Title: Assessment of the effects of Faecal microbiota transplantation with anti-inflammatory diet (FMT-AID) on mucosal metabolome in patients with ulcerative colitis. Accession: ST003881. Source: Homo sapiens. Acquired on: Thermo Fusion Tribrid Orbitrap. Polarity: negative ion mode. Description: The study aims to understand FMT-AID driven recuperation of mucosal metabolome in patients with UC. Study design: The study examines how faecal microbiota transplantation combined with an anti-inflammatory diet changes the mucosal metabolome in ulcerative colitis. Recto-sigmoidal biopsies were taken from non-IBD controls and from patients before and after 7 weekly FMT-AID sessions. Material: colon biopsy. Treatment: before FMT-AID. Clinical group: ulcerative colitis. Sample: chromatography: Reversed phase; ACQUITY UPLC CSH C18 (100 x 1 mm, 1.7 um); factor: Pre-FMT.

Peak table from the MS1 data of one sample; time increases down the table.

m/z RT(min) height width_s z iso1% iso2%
229.874 0.47 3.7e4 23 - - -
116.921 0.47 2.7e4 18 - - -
215.869 0.47 2.1e4 21 - - -
219.845 0.47 1.1e4 23 - - -
113.926 0.47 1.1e4 18 - - -
98.939 0.47 8.9e3 20 - - -
117.919 0.47 7.5e3 14 - - -
137.899 0.47 7.0e3 14 - - -
264.927 0.50 3.6e4 9 - - -
176.960 0.50 2.5e4 7 - - -
91.014 0.50 1.8e4 25 - - -
91.006 0.50 1.7e4 16 - - -
174.952 0.50 1.2e4 7 - - -
114.989 0.52 6.9e4 7 - - -
175.959 0.52 6.7e4 11 - - -
102.989 0.52 6.0e4 7 - - -
178.949 0.52 4.3e4 9 - - -
372.900 0.52 4.2e4 7 - - -
198.923 0.52 2.3e4 7 - - -
174.961 0.52 1.4e4 7 - - -
296.951 0.55 8.8e4 5 - - -
173.007 0.55 7.5e4 9 - - -
112.972 0.58 8.8e4 7 - - -
158.970 0.58 4.6e4 7 - - -
157.012 0.61 5.5e4 7 - - -
193.989 0.64 7.9e4 11 - - -
308.065 0.67 7.1e4 11 - - -
339.063 0.70 1.2e5 7 - - -
101.005 0.70 1.0e5 5 - - -
114.020 0.70 9.2e4 11 - - -
113.024 0.70 8.1e4 11 - - -
130.051 0.70 8.0e4 9 - - -
125.004 0.70 6.8e4 7 - - -
147.010 0.70 6.0e4 12 - - -
131.082 0.70 6.0e4 11 - - -
143.035 0.70 5.3e4 16 - - -
361.075 0.73 1.2e5 7 - - -
204.942 0.73 1.1e5 9 - - -
311.016 0.73 1.1e5 7 - - -
427.089 0.73 1.0e5 7 - - -
173.539 0.73 9.8e4 9 - - -
258.075 0.73 9.8e4 9 - - -
146.051 0.73 9.5e4 7 - - -
139.001 0.73 9.4e4 7 - - -
145.031 0.73 9.1e4 9 - - -
179.015 0.73 8.9e4 7 - - -
289.950 0.73 8.3e4 7 - - -
121.970 0.73 6.9e4 7 - - -
242.080 0.73 4.9e4 7 - - -
96.987 0.76 1.2e5 24 - - -
275.054 0.76 1.2e5 7 - - -
305.030 0.76 1.2e5 7 - - -
272.065 0.76 1.1e5 9 - - -
261.023 0.76 1.1e5 7 - - -
279.034 0.76 1.1e5 7 - - -
249.040 0.76 9.2e4 5 - - -
161.045 0.76 7.9e4 7 - - -
98.984 0.76 4.8e4 23 - - -
334.063 0.76 4.0e4 7 - - -
85.029 0.79 1.2e5 16 - - -
187.019 0.79 1.2e5 7 - - -
296.983 0.79 1.1e5 10 - - -
99.009 0.79 9.9e4 26 - - -
119.035 0.79 8.7e4 14 - - -
266.088 0.79 8.3e4 9 - - -
233.078 0.79 8.0e4 7 - - -
290.099 0.79 6.8e4 7 - - -
247.057 0.79 6.5e4 9 - - -
364.985 0.79 6.5e4 9 - - -
202.932 0.79 5.1e4 7 - - -
83.014 0.79 4.7e4 14 - - -
220.083 0.79 4.5e4 9 - - -
274.042 0.79 4.1e4 19 - - -
300.909 0.82 9.4e4 7 - - -
258.039 0.82 9.2e4 14 - - -
301.044 0.82 6.8e4 9 - - -
159.011 0.82 6.5e4 12 - - -
219.947 0.82 4.3e4 14 - - -
103.004 0.82 3.4e4 12 - - -
462.963 0.82 3.1e4 10 - - -
295.986 0.82 2.9e4 10 - - -
372.082 0.85 1.2e5 7 - - -
233.007 0.85 1.1e5 10 - - -
353.090 0.85 9.1e4 5 - - -
149.045 0.85 8.2e4 10 - - -
194.951 0.85 6.0e4 12 - - -
293.028 0.85 5.7e4 14 - - -
209.809 0.85 3.7e4 12 - - -
177.041 0.85 2.7e4 19 - - -
500.126 0.88 1.2e5 12 1 18 -
241.012 0.88 9.7e4 19 - - -
390.081 0.88 9.1e4 17 - - -
386.974 0.88 9.1e4 14 - - -
549.168 0.88 8.8e4 7 - - -
518.137 0.88 8.4e4 14 - - -
425.081 0.88 7.6e4 7 - - -
469.060 0.88 7.0e4 14 - - -
365.049 0.88 6.9e4 12 - - -
161.063 0.88 6.9e4 17 - - -
451.050 0.88 6.6e4 14 - - -
245.007 0.88 6.4e4 16 - - -
426.058 0.88 6.0e4 9 - - -
178.940 0.88 5.3e4 16 - - -
158.925 0.88 5.2e4 21 - - -
353.054 0.88 5.0e4 9 - - -
617.205 0.88 4.6e4 12 - - -
230.015 0.88 4.0e4 28 - - -
319.044 0.88 4.0e4 26 - - -
187.001 0.88 3.6e4 7 - - -
261.002 0.88 3.4e4 12 - - -
374.906 0.88 3.4e4 14 - - -
231.028 0.88 3.3e4 19 - - -
443.812 0.88 3.3e4 21 - - -
223.046 0.88 3.1e4 10 - - -
275.018 0.88 2.8e4 7 - - -
292.933 0.88 2.8e4 12 - - -
526.123 0.88 2.6e4 9 - - -
292.914 0.88 2.4e4 21 - - -
478.097 0.88 1.7e4 10 - - -
371.015 0.91 1.2e5 17 - - -
162.957 0.91 1.1e5 12 - - -
268.983 0.91 9.9e4 26 - - -
341.005 0.91 9.9e4 32 - - -
132.900 0.91 9.6e4 17 - - -
294.928 0.91 9.4e4 14 - - -
406.067 0.91 9.0e4 14 - - -
391.033 0.91 8.0e4 9 - - -
197.895 0.91 7.8e4 14 - - -
137.892 0.91 7.3e4 17 - - -
424.966 0.91 7.2e4 14 - - -
519.053 0.91 6.5e4 16 - - -
194.917 0.91 6.1e4 14 - - -
364.945 0.91 5.7e4 14 - - -
510.860 0.91 5.6e4 12 - - -
173.009 0.91 5.5e4 16 - - -
124.991 0.91 5.1e4 14 - - -
303.003 0.91 5.0e4 7 - - -
408.047 0.91 4.9e4 9 - - -
488.878 0.91 4.7e4 16 - - -
190.952 0.91 4.3e4 33 - - -
552.954 0.91 4.2e4 12 - - -
261.073 0.91 4.0e4 12 - - -
574.936 0.91 3.7e4 23 - - -
254.991 0.91 3.6e4 9 - - -
80.976 0.91 3.3e4 26 - - -
194.901 0.91 3.3e4 11 - - -
167.837 0.91 3.2e4 11 - - -
538.118 0.91 3.1e4 12 - - -
361.018 0.91 3.1e4 9 - - -
484.987 0.91 3.0e4 12 - - -
366.960 0.91 3.0e4 12 - - -
508.112 0.91 2.9e4 7 - - -
80.965 0.91 2.8e4 21 - - -
169.834 0.91 2.6e4 17 - - -
176.910 0.91 2.5e4 14 - - -
142.999 0.91 2.5e4 12 - - -
438.982 0.91 2.4e4 23 - - -
310.994 0.91 2.3e4 26 - - -
176.931 0.91 2.3e4 21 - - -
207.068 0.91 2.3e4 23 - - -
116.921 0.91 1.9e4 32 - - -
96.974 0.91 1.9e4 9 - - -
666.106 0.91 1.9e4 10 - - -
468.992 0.91 1.8e4 9 - - -
333.895 0.91 1.8e4 33 - - -
508.144 0.91 1.8e4 16 - - -
308.956 0.91 1.7e4 7 - - -
370.979 0.91 1.5e4 11 - - -
110.976 0.94 9.9e4 12 - - -
126.980 0.94 9.7e4 39 - - -
194.942 0.94 8.6e4 14 - - -
152.002 0.94 7.6e4 44 - - -
429.058 0.94 7.4e4 7 - - -
208.953 0.94 5.7e4 12 - - -
290.011 0.94 5.7e4 10 - - -
260.934 0.94 4.9e4 12 - - -
394.960 0.94 4.5e4 9 - - -
306.998 0.94 4.4e4 7 - - -
496.863 0.94 4.3e4 14 - - -
356.990 0.94 4.0e4 26 - - -
615.976 0.94 3.6e4 12 - - -
154.975 0.94 3.6e4 46 - - -
250.973 0.94 3.5e4 28 - - -
178.942 0.94 2.9e4 9 - - -
266.959 0.94 2.9e4 9 - - -
152.986 0.94 2.8e4 14 - - -
303.817 0.94 2.8e4 9 - - -
541.789 0.94 2.8e4 14 - - -
210.911 0.94 2.2e4 9 - - -
624.012 0.94 2.1e4 9 - - -
231.863 0.94 1.8e4 10 - - -
132.949 0.94 1.7e4 28 - - -
176.942 0.94 1.3e4 14 - - -
381.812 0.96 9.0e4 14 - - -
96.971 0.96 9.0e4 26 - - -
290.088 0.96 8.2e4 16 - - -
194.928 0.96 7.8e4 7 - - -
319.812 0.96 6.1e4 39 - - -
306.939 0.96 5.6e4 23 - - -
343.020 0.96 5.2e4 25 - - -
476.959 0.96 4.1e4 26 - - -
170.997 0.96 3.3e4 28 - - -
383.809 0.96 3.1e4 23 - - -
496.003 0.96 3.0e4 21 - - -
489.042 0.96 3.0e4 21 - - -
428.848 0.96 3.0e4 19 - - -
236.024 0.96 3.0e4 14 - - -
134.950 0.96 2.4e4 28 - - -
146.962 0.96 2.3e4 33 - - -
404.984 0.96 2.2e4 7 - - -
310.979 0.96 1.9e4 39 - - -
358.948 0.96 1.9e4 26 - - -
391.065 0.96 1.3e4 14 - - -
763.193 0.99 8.4e4 11 - - -
396.888 0.99 7.0e4 14 - - -
701.192 0.99 6.9e4 11 - - -
326.065 0.99 6.2e4 17 - - -
268.050 0.99 5.7e4 30 - - -
118.948 0.99 5.2e4 32 - - -
261.805 0.99 5.1e4 44 - - -
194.941 0.99 5.0e4 23 - - -
321.809 0.99 4.0e4 39 - - -
486.042 0.99 3.3e4 9 - - -
861.170 0.99 2.9e4 9 - - -
365.817 0.99 2.7e4 33 - - -
526.035 0.99 2.7e4 17 - - -
526.825 0.99 2.1e4 17 - - -
233.835 0.99 1.9e4 7 - - -
284.843 0.99 1.9e4 32 - - -
394.991 0.99 1.7e4 32 - - -
133.031 1.02 1.1e5 9 - - -
350.041 1.02 9.8e4 7 - - -
159.011 1.02 8.4e4 9 - - -
442.120 1.02 7.7e4 9 - - -
350.950 1.02 7.5e4 7 - - -
132.999 1.02 6.1e4 7 - - -
332.031 1.02 5.7e4 7 - - -
363.034 1.02 5.1e4 12 - - -
136.893 1.02 3.7e4 32 - - -
159.965 1.02 3.6e4 40 - - -
328.968 1.02 3.5e4 9 - - -
303.012 1.02 3.3e4 19 - - -
80.983 1.02 2.6e4 33 - - -
133.003 1.02 2.3e4 10 - - -
133.009 1.02 2.0e4 12 - - -
143.970 1.02 1.9e4 39 - - -
71.014 1.05 1.2e5 12 - - -
133.017 1.05 1.0e5 10 - - -
325.041 1.05 8.7e4 10 - - -
133.017 1.05 7.6e4 10 - - -
214.996 1.05 6.2e4 10 - - -
244.023 1.05 6.1e4 7 - - -
133.018 1.05 5.3e4 9 - - -
133.019 1.05 3.6e4 12 - - -
201.054 1.08 1.1e5 7 - - -
517.999 1.08 9.7e4 9 - - -
243.062 1.08 9.7e4 5 - - -
308.073 1.08 9.5e4 5 - - -
502.031 1.08 8.8e4 7 - - -
211.001 1.08 6.0e4 9 - - -
257.879 1.08 5.9e4 28 - - -
174.041 1.08 5.6e4 5 - - -
336.062 1.08 5.2e4 9 - - -
134.047 1.08 4.8e4 7 - - -
343.052 1.08 4.6e4 12 - - -
448.086 1.08 4.4e4 28 - - -
566.107 1.08 3.8e4 9 - - -
259.876 1.08 3.8e4 28 - - -
280.993 1.08 2.7e4 10 - - -
295.853 1.08 2.5e4 23 - - -
122.025 1.11 9.1e4 426 - - -
233.008 1.11 8.1e4 5 - - -
89.033 1.11 4.3e4 7 - - -
289.037 1.11 3.3e4 12 - - -
282.999 1.11 2.1e4 25 - - -
315.885 1.11 1.2e4 25 - - -
294.999 1.14 8.3e4 39 - - -
80.976 1.14 2.5e4 30 - - -
459.068 1.14 1.8e4 33 - - -
307.048 1.17 8.6e4 18 - - -
198.918 1.17 6.1e4 42 - - -
133.032 1.17 4.2e4 11 - - -
378.982 1.17 4.1e4 41 - - -
330.871 1.17 3.1e4 26 - - -
288.120 1.17 3.0e4 11 - - -
194.918 1.17 2.8e4 5 - - -
306.052 1.17 2.2e4 12 - - -
300.040 1.17 2.0e4 49 - - -
283.835 1.17 1.5e4 21 - - -
408.956 1.17 1.3e4 18 - - -
152.996 1.20 7.7e4 51 - - -
298.911 1.20 6.6e4 35 - - -
194.987 1.20 3.2e4 16 - - -
78.919 1.20 2.0e4 34 - - -
80.917 1.20 1.9e4 48 - - -
178.992 1.20 1.8e4 9 - - -
248.978 1.20 1.8e4 37 - - -
328.921 1.20 1.8e4 16 - - -
103.004 1.20 1.7e4 122 - - -
297.919 1.20 1.2e4 18 - - -
137.874 1.20 1.2e4 12 - - -
314.876 1.20 1.1e4 14 - - -
125.001 1.23 9.5e4 21 - - -
200.934 1.23 7.2e4 19 - - -
160.030 1.23 4.8e4 18 - - -
301.052 1.23 3.1e4 37 - - -
275.890 1.23 2.9e4 27 - - -
303.817 1.23 2.2e4 19 - - -
243.968 1.23 1.9e4 11 - - -
305.033 1.23 1.7e4 16 - - -
287.958 1.23 1.7e4 16 - - -
281.020 1.23 1.6e4 14 - - -
222.842 1.23 1.3e4 21 - - -
382.031 1.23 1.3e4 7 - - -
201.042 1.23 1.2e4 28 - - -
156.991 1.23 1.1e4 11 - - -
320.893 1.23 1.1e4 12 - - -
114.024 1.26 8.8e4 18 - - -
245.810 1.26 6.0e4 23 - - -
172.062 1.26 3.3e4 23 - - -
271.827 1.26 2.3e4 18 - - -
201.017 1.26 2.3e4 16 - - -
210.951 1.26 1.7e4 14 - - -
224.843 1.26 1.5e4 21 - - -
252.875 1.26 1.3e4 12 - - -
188.866 1.26 1.3e4 21 - - -
239.913 1.26 1.2e4 9 - - -
221.835 1.29 9.8e4 30 - - -
208.983 1.29 4.8e4 28 - - -
157.863 1.29 3.7e4 34 - - -
217.883 1.29 3.5e4 14 - - -
126.998 1.29 3.0e4 19 - - -
366.058 1.29 2.6e4 11 - - -
273.824 1.29 2.6e4 19 - - -
260.925 1.29 2.0e4 21 - - -
230.944 1.29 1.5e4 18 - - -
249.866 1.29 1.5e4 21 - - -
169.899 1.29 1.4e4 20 - - -
122.894 1.29 1.2e4 46 - - -
171.947 1.29 9.5e3 11 - - -
335.893 1.29 9.4e3 14 - - -
223.832 1.32 6.8e4 28 - - -
89.027 1.32 3.9e4 9 - - -
190.973 1.32 3.7e4 28 - - -
318.997 1.32 1.7e4 25 - - -
266.989 1.32 1.7e4 27 - - -
270.954 1.32 1.3e4 21 - - -
89.019 1.32 1.2e4 9 - - -
156.967 1.32 1.2e4 12 - - -
154.869 1.35 3.0e4 32 - - -
136.918 1.35 1.9e4 28 - - -
194.952 1.35 1.6e4 9 - - -
270.867 1.35 1.0e4 19 - - -
268.870 1.37 3.9e4 28 - - -
174.840 1.37 3.1e4 27 - - -
167.837 1.37 1.9e4 25 - - -
225.829 1.37 1.4e4 19 - - -
176.837 1.37 1.4e4 16 - - -
314.896 1.37 1.4e4 30 - - -
207.811 1.37 1.3e4 18 - - -
428.847 1.37 1.1e4 7 - - -
296.978 1.37 1.1e4 18 - - -
159.939 1.37 9.0e3 9 - - -
156.925 1.40 1.2e5 30 - - -
421.006 1.40 6.9e4 20 - - -
252.905 1.40 5.2e4 40 - - -
206.870 1.40 3.2e4 27 - - -
336.888 1.40 3.1e4 25 - - -
209.809 1.40 2.1e4 18 - - -
156.866 1.40 1.9e4 25 - - -
182.022 1.40 1.4e4 44 - - -
218.896 1.40 1.4e4 25 - - -
361.876 1.40 1.2e4 30 - - -
151.874 1.40 1.2e4 18 - - -
132.868 1.40 1.0e4 9 - - -
216.899 1.43 3.9e4 30 - - -
216.919 1.43 2.9e4 30 - - -
274.887 1.43 2.7e4 23 - - -
208.867 1.43 1.8e4 27 - - -
254.902 1.43 1.7e4 37 - - -
152.023 1.43 1.5e4 9 - - -
270.985 1.43 1.4e4 7 - - -
91.006 1.43 1.2e4 21 - - -
316.707 1.43 1.2e4 11 - - -
318.978 1.43 1.2e4 25 - - -
341.794 1.43 1.1e4 9 - - -
339.992 1.43 8.3e3 11 - - -
105.019 1.46 9.6e4 9 - - -
231.863 1.46 2.5e4 20 - - -
524.013 1.46 1.6e4 27 - - -
272.018 1.46 1.2e4 7 - - -
177.019 1.46 1.1e4 21 - - -
198.888 1.46 1.0e4 14 - - -
426.036 1.49 6.9e4 16 - - -
307.075 1.49 2.3e4 11 - - -
212.887 1.49 2.2e4 27 - - -
249.055 1.49 1.4e4 20 - - -
406.050 1.49 1.4e4 18 - - -
166.018 1.49 1.4e4 71 - - -
294.000 1.49 1.3e4 11 - - -
